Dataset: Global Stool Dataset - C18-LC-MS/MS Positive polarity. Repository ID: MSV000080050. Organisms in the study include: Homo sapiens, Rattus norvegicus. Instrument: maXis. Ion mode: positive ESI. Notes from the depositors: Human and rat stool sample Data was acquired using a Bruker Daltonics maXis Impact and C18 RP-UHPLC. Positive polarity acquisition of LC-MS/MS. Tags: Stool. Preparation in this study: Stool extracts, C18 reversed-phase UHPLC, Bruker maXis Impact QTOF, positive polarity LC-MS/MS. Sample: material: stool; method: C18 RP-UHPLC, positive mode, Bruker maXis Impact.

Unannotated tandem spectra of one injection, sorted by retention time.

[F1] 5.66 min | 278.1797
112.079/100
119.088/25
123.047/59
131.051/56
133.067/25
147.081/28
149.061/61
168.141/98
193.087/19
278.178/96

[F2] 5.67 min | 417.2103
134.097/22
166.090/29
168.106/25
180.108/35
219.100/24
232.099/87
292.121/100
293.119/22
294.146/23
295.146/59

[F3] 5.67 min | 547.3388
126.093/38
166.088/45
168.100/53
180.105/100
272.158/43
298.170/83
300.165/38
421.240/76
422.252/89
547.343/69

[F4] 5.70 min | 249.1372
103.056/27
117.075/9
120.083/100
121.086/27
125.051/9
131.050/18
163.043/9
166.089/33
168.098/10
170.105/13

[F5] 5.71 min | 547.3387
271.149/9
272.156/32
273.159/6
297.164/34
298.173/100
299.176/24
422.252/56
423.256/22
424.260/6
547.339/45

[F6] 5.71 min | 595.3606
299.181/40
300.188/100
301.192/22
345.186/20
425.274/22
426.280/11
468.256/14
470.273/26
593.346/29
595.358/18

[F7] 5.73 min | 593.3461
285.165/7
299.182/48
300.189/100
301.191/17
345.188/6
425.276/19
426.279/7
468.258/12
470.274/9
593.347/21

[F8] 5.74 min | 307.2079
108.083/4
119.088/3
122.099/76
123.103/8
126.094/5
136.114/6
164.110/15
182.121/100
183.124/10
247.184/16

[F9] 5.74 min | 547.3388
180.105/17
225.140/9
271.148/7
272.157/41
297.166/29
298.174/100
299.177/23
422.253/48
423.256/26
547.336/37

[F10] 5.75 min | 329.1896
107.088/10
130.069/10
155.089/10
180.109/10
203.066/11
224.113/12
227.018/11
278.222/10
281.144/12
329.191/100

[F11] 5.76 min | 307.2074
105.071/5
108.083/6
122.099/84
123.102/7
126.093/6
136.114/5
164.109/15
182.121/100
183.123/8
247.185/15

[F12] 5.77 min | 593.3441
299.180/42
300.188/73
301.191/16
344.180/28
345.188/64
425.273/21
468.261/16
470.274/100
471.279/28
593.345/31

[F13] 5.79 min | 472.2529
180.104/19
269.132/18
287.143/100
288.147/19
329.155/21
330.139/25
347.165/86
348.168/15
412.229/31
472.253/61

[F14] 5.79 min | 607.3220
124.078/5
164.074/3
180.104/100
181.108/11
182.084/4
301.159/3
303.175/45
304.177/12
317.155/5
482.237/4

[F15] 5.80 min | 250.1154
134.048/53
135.055/10
152.061/11
165.028/8
167.027/9
182.051/100
183.055/22
184.052/13
194.051/14
206.193/11

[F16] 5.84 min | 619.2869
140.073/86
148.078/77
287.144/100
289.159/85
434.214/80
435.219/62
460.192/35
461.203/35
540.016/24
575.300/23

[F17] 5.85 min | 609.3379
124.079/6
168.106/7
180.105/100
181.110/14
303.174/39
304.181/11
317.157/7
319.171/9
486.270/8
607.352/5

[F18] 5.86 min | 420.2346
164.072/10
168.103/16
180.107/15
236.129/12
272.131/10
294.136/11
295.148/100
296.149/33
300.185/21
420.234/14

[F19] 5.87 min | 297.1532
105.072/34
107.050/40
119.086/14
121.066/25
129.073/16
133.067/96
134.070/23
144.058/13
147.081/100
148.086/17

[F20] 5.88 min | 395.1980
119.088/60
137.097/26
145.105/28
151.086/34
155.070/100
217.166/27
272.132/33
292.224/37
321.127/30
393.285/41

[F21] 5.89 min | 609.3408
124.077/5
180.104/100
181.107/12
182.085/5
303.175/25
304.178/5
305.185/4
317.152/5
359.202/4
484.278/6

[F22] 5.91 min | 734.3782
141.056/10
155.071/28
156.080/11
180.104/30
217.114/11
471.221/100
472.225/37
596.310/41
597.311/13
734.381/55

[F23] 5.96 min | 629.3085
155.073/43
168.105/33
180.105/100
202.085/32
273.164/21
291.176/50
303.174/28
327.134/42
329.152/33
502.271/25

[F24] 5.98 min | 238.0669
115.056/21
129.047/21
137.016/100
139.016/19
142.069/62
143.072/45
165.009/25
170.059/22
178.044/25
206.036/24

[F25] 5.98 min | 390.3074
107.087/40
147.120/34
152.070/33
175.042/43
217.054/65
227.148/71
245.155/66
309.264/73
337.259/61
355.270/100

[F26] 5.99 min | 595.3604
180.105/26
343.169/14
344.177/45
345.186/71
346.189/23
468.255/25
470.274/100
471.278/38
593.342/37
595.361/80

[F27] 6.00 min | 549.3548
299.182/51
300.190/100
301.193/21
302.195/3
424.268/14
425.275/17
426.280/8
549.355/28

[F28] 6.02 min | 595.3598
180.105/22
299.138/25
344.179/53
345.186/77
468.255/65
469.263/23
470.274/100
471.277/42
593.343/63
595.358/83

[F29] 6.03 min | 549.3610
227.158/3
285.166/3
299.183/79
300.192/100
301.193/36
302.195/4
424.269/19
425.276/38
426.281/11
549.359/38

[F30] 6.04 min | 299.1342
105.073/25
107.052/100
108.054/13
133.067/75
134.071/10
145.067/30
159.083/10
220.092/7
245.100/14
263.110/9

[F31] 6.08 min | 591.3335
299.147/43
300.149/7
406.222/3
464.229/2
466.246/100
467.248/25
468.251/4
591.331/17

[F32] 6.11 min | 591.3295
273.127/2
299.145/45
300.147/7
406.221/4
464.225/4
465.232/3
466.243/100
467.246/32
468.248/6
591.329/23

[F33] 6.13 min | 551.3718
126.094/2
166.089/3
180.105/2
300.188/6
301.198/56
302.200/11
426.285/100
427.287/25
428.289/4
551.372/50

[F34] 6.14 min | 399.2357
107.051/31
108.083/20
109.088/5
150.095/10
168.105/100
169.107/10
233.172/8
274.149/13
275.179/9
293.190/12

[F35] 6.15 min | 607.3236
180.105/100
299.144/31
301.159/34
392.205/17
406.218/18
464.226/82
465.231/83
466.238/28
589.314/61
590.318/21

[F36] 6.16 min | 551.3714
126.093/4
166.089/3
299.181/4
300.188/12
301.197/75
302.199/15
426.284/100
427.286/30
428.289/5
551.371/45

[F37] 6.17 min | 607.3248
180.105/38
299.144/36
301.160/26
348.212/22
421.243/24
464.227/100
465.234/64
466.237/34
589.316/62
590.313/24

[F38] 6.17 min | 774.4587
155.072/69
180.105/56
286.150/46
296.133/24
357.187/79
411.236/25
482.275/26
649.372/79
650.378/46
774.461/100

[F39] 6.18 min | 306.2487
119.087/16
121.085/8
122.100/8
152.113/8
180.105/48
181.111/15
215.943/9
245.169/8
273.165/8
306.248/100

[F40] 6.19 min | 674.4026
180.105/16
181.109/8
256.088/9
257.133/100
258.134/20
303.174/30
382.221/21
383.232/11
445.175/9
674.407/33

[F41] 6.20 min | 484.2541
108.082/23
150.096/22
166.090/27
180.105/46
287.180/61
287.231/12
288.181/14
315.175/100
316.179/26
329.195/10

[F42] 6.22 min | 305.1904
105.075/11
120.082/11
138.093/19
152.059/17
174.090/13
180.104/100
184.067/12
186.090/12
189.090/12
206.160/12

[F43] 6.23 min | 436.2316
105.074/15
127.049/13
130.067/70
144.046/100
145.050/16
155.073/14
180.105/24
223.151/15
235.154/13
291.180/24

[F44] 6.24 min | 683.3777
180.105/14
194.121/30
204.105/27
220.100/13
266.107/100
267.109/14
268.123/12
303.176/40
319.209/15
391.192/21

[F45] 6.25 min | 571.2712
127.079/26
141.057/33
155.074/100
168.104/35
173.086/31
180.105/87
205.103/23
299.138/26
444.197/28
449.200/30

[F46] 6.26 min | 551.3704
180.105/21
299.180/47
300.188/85
301.195/75
302.197/15
425.274/29
426.283/100
427.291/23
549.361/29
551.368/57

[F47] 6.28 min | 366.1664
119.093/4
134.049/6
177.058/5
182.052/100
183.055/13
184.047/6
194.053/30
250.116/58
251.121/8
252.111/6

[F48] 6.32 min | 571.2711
99.046/22
113.060/24
155.073/100
159.064/27
168.104/30
173.085/26
180.107/33
260.105/22
300.180/23
569.356/22

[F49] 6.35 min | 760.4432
155.073/5
180.104/5
343.172/100
344.175/23
345.176/3
456.257/5
468.260/27
469.259/11
635.355/3
760.446/24

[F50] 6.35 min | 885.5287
155.073/23
180.105/16
343.172/24
468.259/55
469.264/18
581.340/14
593.346/53
594.347/24
760.445/35
885.530/100

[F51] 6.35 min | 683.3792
176.109/10
180.104/11
194.121/48
204.104/11
220.102/17
266.106/100
267.111/18
303.176/20
319.206/27
391.189/18

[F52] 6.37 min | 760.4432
155.073/7
180.105/6
343.172/100
344.174/25
345.179/4
456.254/7
468.257/34
469.263/9
472.263/5
760.442/30

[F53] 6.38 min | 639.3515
126.094/3
168.068/8
180.105/100
181.108/11
305.192/6
345.186/4
347.166/38
348.169/9
470.277/8
471.272/5

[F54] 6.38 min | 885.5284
155.072/100
180.104/31
191.095/30
343.172/64
466.246/29
468.257/87
593.349/68
594.340/30
760.448/65
885.526/88

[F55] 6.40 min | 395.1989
99.046/37
107.084/25
108.083/26
150.094/19
155.072/100
168.106/20
177.101/31
239.066/19
241.124/17
351.177/20

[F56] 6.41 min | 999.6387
141.057/23
155.073/100
156.077/25
159.066/18
173.083/30
187.150/19
191.095/24
199.098/18
205.111/38
437.312/20

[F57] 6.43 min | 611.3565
108.083/11
148.079/10
150.094/37
166.089/23
168.105/100
169.108/13
180.104/15
275.180/41
293.191/62
294.195/14

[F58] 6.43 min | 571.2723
109.025/25
141.058/26
155.075/100
159.076/24
168.108/33
180.105/77
205.118/29
257.169/23
285.133/36
320.139/24

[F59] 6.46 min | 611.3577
108.084/10
150.094/37
166.089/17
168.105/100
169.108/10
180.106/12
275.181/47
276.183/10
293.192/91
294.195/25

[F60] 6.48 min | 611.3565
108.083/11
150.094/41
168.105/100
169.108/13
180.105/13
233.170/10
275.180/45
293.191/69
294.195/16
301.159/11

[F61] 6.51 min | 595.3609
180.104/100
181.106/20
301.160/20
305.192/29
343.171/17
344.181/16
345.188/50
430.277/24
470.275/80
595.360/46

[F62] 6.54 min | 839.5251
155.072/28
180.103/31
194.121/28
297.166/24
422.252/46
423.256/24
521.322/21
547.339/100
548.340/52
839.526/96

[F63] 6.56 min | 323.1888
123.120/7
145.100/10
159.133/7
179.089/11
179.817/7
180.107/10
207.217/8
277.156/7
277.191/7
323.186/100

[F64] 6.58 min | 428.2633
124.079/8
136.115/100
137.116/13
150.057/8
168.071/9
168.101/8
197.137/8
259.186/25
303.177/27
408.280/10

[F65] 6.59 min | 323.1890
129.073/18
135.085/13
159.118/14
180.103/18
204.116/15
221.210/17
263.137/14
271.129/15
321.262/22
323.189/100

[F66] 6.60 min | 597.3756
166.088/9
168.103/12
180.105/100
305.192/47
306.196/13
345.189/36
430.277/38
470.273/45
471.276/14
595.360/33

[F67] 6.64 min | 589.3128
155.074/50
159.074/28
166.089/26
168.103/25
180.106/33
297.126/24
299.144/50
464.229/41
466.150/27
466.243/100

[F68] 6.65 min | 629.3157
141.057/49
155.073/64
168.105/29
180.103/73
210.061/44
275.179/100
293.190/38
305.193/29
335.154/36
506.228/29

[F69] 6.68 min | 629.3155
150.093/47
155.072/36
168.104/36
180.107/87
210.063/30
233.165/36
275.181/100
293.197/60
327.127/30
335.143/55

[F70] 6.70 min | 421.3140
106.031/22
107.054/20
123.057/100
133.104/22
187.105/21
195.120/26
253.254/20
295.147/37
419.273/26
421.315/73

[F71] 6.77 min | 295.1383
103.056/13
107.051/85
108.055/9
121.067/100
122.071/10
145.067/8
147.083/25
149.061/21
173.062/12
187.076/9

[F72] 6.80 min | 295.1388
103.057/12
107.052/94
108.055/9
121.067/100
122.071/8
147.082/22
149.061/23
171.083/7
173.062/13
187.078/8

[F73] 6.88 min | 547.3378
180.105/3
255.153/49
256.156/8
271.148/4
362.228/4
404.241/3
422.251/100
423.254/38
424.255/7
547.339/28

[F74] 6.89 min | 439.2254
109.068/37
141.055/34
159.120/64
168.103/70
180.106/43
293.187/37
297.129/100
298.133/38
424.809/40
437.256/34

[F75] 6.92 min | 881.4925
99.045/40
129.104/33
155.073/87
173.085/70
180.104/47
464.229/100
465.231/37
589.315/37
590.315/31
881.503/44

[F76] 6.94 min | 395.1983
99.047/15
120.092/23
148.082/15
155.072/100
161.137/19
173.087/35
173.115/16
209.115/17
211.091/16
257.042/18

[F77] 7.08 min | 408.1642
206.090/6
235.092/7
263.086/100
264.090/20
281.097/32
282.096/7
291.083/10
292.086/5
309.093/21
362.160/9

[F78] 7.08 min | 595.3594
126.093/14
166.089/23
180.104/53
303.173/19
344.184/13
345.188/77
346.189/14
470.274/100
471.277/30
595.360/74

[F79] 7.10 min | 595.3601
155.075/31
180.105/54
303.176/20
343.169/19
344.181/26
345.187/82
346.184/20
470.275/100
471.271/16
595.355/86

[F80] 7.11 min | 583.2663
155.075/52
173.082/13
180.102/29
271.113/11
295.116/11
297.129/100
298.139/11
299.139/30
523.249/18
583.266/52

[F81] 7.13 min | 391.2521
119.091/14
121.106/22
133.101/14
143.086/14
147.120/18
151.043/15
331.227/30
355.269/31
372.201/13
391.253/100

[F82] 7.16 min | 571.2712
99.046/32
137.117/26
155.074/100
165.093/22
173.080/25
180.103/37
255.159/22
259.181/42
260.186/27
299.144/26

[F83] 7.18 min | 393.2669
95.049/16
125.060/17
127.077/13
155.072/35
173.082/15
221.072/14
249.069/17
333.243/15
391.253/18
393.267/100

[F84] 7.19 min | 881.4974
129.106/11
155.072/35
180.104/12
297.126/11
464.226/100
465.231/30
466.230/17
589.311/58
590.315/22
881.496/39

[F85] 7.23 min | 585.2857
141.054/17
155.072/100
156.077/21
173.086/36
180.102/47
205.105/23
277.148/17
297.134/28
303.180/23
315.165/19

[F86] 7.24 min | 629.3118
155.074/100
180.105/41
213.119/25
265.192/28
273.127/25
297.122/32
484.278/68
485.281/28
486.282/26
506.240/25

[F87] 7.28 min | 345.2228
146.061/53
147.059/25
161.072/21
206.071/20
216.068/21
219.079/31
284.205/59
285.201/100
286.205/18
345.223/39

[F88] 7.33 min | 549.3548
134.098/19
135.099/5
180.105/100
181.107/14
257.168/55
258.173/10
300.188/15
305.186/5
424.269/5
425.270/4

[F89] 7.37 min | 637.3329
147.123/7
166.086/9
180.104/40
181.111/11
289.162/7
303.166/8
305.193/8
319.206/7
345.150/100
346.152/25

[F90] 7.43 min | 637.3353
155.072/7
166.085/4
180.105/20
222.154/4
257.176/4
266.109/4
345.151/100
346.152/23
635.324/5
635.413/4

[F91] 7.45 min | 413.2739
107.085/13
109.102/14
121.102/14
155.076/15
161.095/16
193.131/17
197.127/13
215.149/13
253.199/14
413.271/100

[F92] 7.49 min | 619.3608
148.076/13
202.087/69
203.091/9
313.157/4
315.173/100
316.176/22
317.177/4
327.173/30
328.178/8
619.357/24

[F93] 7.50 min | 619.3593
148.075/16
180.105/6
202.087/63
203.090/6
315.174/100
316.178/24
317.178/5
327.173/32
328.178/9
619.361/19

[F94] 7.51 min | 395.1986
95.051/8
127.077/12
155.073/54
156.074/9
159.120/9
173.081/14
253.148/11
333.244/12
357.307/9
393.269/100

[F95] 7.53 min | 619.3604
148.075/18
180.105/7
202.088/66
203.090/9
315.173/100
316.177/19
327.172/30
328.177/6
540.022/7
619.361/23

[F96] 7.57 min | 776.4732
155.072/20
180.104/100
181.108/19
303.175/9
305.191/11
359.202/21
360.209/9
373.278/9
484.290/79
485.293/28

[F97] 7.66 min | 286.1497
115.057/26
116.059/5
135.047/33
143.052/27
159.048/7
171.047/31
173.061/11
201.058/100
202.060/13
286.148/15

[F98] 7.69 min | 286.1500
115.056/42
135.046/29
143.052/53
151.099/18
171.047/23
173.061/16
201.059/100
202.062/24
203.066/8
286.152/13

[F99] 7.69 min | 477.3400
123.058/6
141.068/100
142.071/9
149.102/8
159.122/5
165.096/5
191.109/6
417.318/23
418.323/5
477.342/64

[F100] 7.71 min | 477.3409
123.057/6
133.103/5
141.068/100
142.071/9
149.101/10
151.076/7
165.092/9
417.322/20
418.320/8
477.340/52

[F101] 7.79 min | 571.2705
109.037/28
123.120/27
136.115/100
155.072/72
159.066/26
173.085/22
191.092/22
199.114/30
261.203/26
414.221/28

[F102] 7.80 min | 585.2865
99.048/22
109.028/17
155.072/100
156.077/19
159.065/17
173.079/27
180.103/22
291.189/17
373.171/18
582.342/17

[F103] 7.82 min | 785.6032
155.072/6
161.134/9
215.181/6
321.263/6
339.274/23
340.278/5
357.284/100
358.288/37
359.291/6
375.299/10

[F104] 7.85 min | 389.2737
145.104/52
147.119/16
149.134/20
199.151/22
213.166/20
215.182/22
309.263/100
310.266/20
337.259/26
355.269/48

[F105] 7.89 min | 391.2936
145.104/64
149.135/22
199.152/27
201.167/20
213.167/19
215.183/21
309.264/100
310.267/19
337.259/20
355.271/39

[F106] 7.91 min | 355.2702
107.088/32
119.087/32
121.105/31
145.104/100
147.116/41
149.137/25
159.122/35
199.148/36
213.167/36
309.262/97

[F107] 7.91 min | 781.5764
309.263/63
310.266/18
337.258/23
338.262/7
355.270/100
356.272/26
373.281/98
374.283/24
391.291/45
392.294/9

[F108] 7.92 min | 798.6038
309.264/22
337.262/13
355.270/40
356.274/11
373.280/86
374.286/21
391.291/100
392.293/25
409.180/17
413.272/42

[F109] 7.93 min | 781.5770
155.072/39
309.264/100
337.261/32
355.271/81
356.273/26
373.281/94
374.284/33
389.234/33
391.290/47
392.302/22

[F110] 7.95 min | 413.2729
119.088/13
121.107/10
133.102/8
135.083/8
137.058/9
147.120/12
159.117/12
173.138/10
397.328/9
413.275/100

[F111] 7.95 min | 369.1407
117.036/12
145.031/63
146.037/10
151.077/9
161.062/21
177.058/100
178.061/9
225.096/10
253.091/23
285.117/26

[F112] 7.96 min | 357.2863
107.087/46
141.071/46
157.105/38
175.151/51
186.224/81
189.167/40
215.187/41
216.203/100
229.197/47
357.288/50

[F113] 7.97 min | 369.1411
117.036/15
136.054/9
145.031/69
146.037/10
149.063/9
161.063/24
177.058/100
178.061/9
253.090/17
285.117/18

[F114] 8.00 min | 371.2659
117.035/20
145.031/74
146.034/16
147.118/10
149.062/13
161.062/24
177.058/100
178.061/18
253.089/23
285.118/17

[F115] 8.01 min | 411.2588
119.086/2
145.107/3
155.073/4
173.081/2
185.135/2
189.130/2
237.157/3
355.271/2
395.297/2
411.259/100

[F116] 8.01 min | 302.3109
106.089/10
117.073/7
135.120/4
138.093/4
161.135/4
227.069/5
258.283/5
284.300/19
285.305/8
302.310/100

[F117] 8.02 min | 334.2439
103.058/47
105.072/57
107.049/53
123.047/100
131.087/51
133.105/40
159.118/42
181.106/42
191.145/41
219.135/67

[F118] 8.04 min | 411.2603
143.090/4
155.074/16
173.087/4
173.136/5
197.134/6
265.151/5
303.139/4
341.245/4
395.314/4
411.258/100
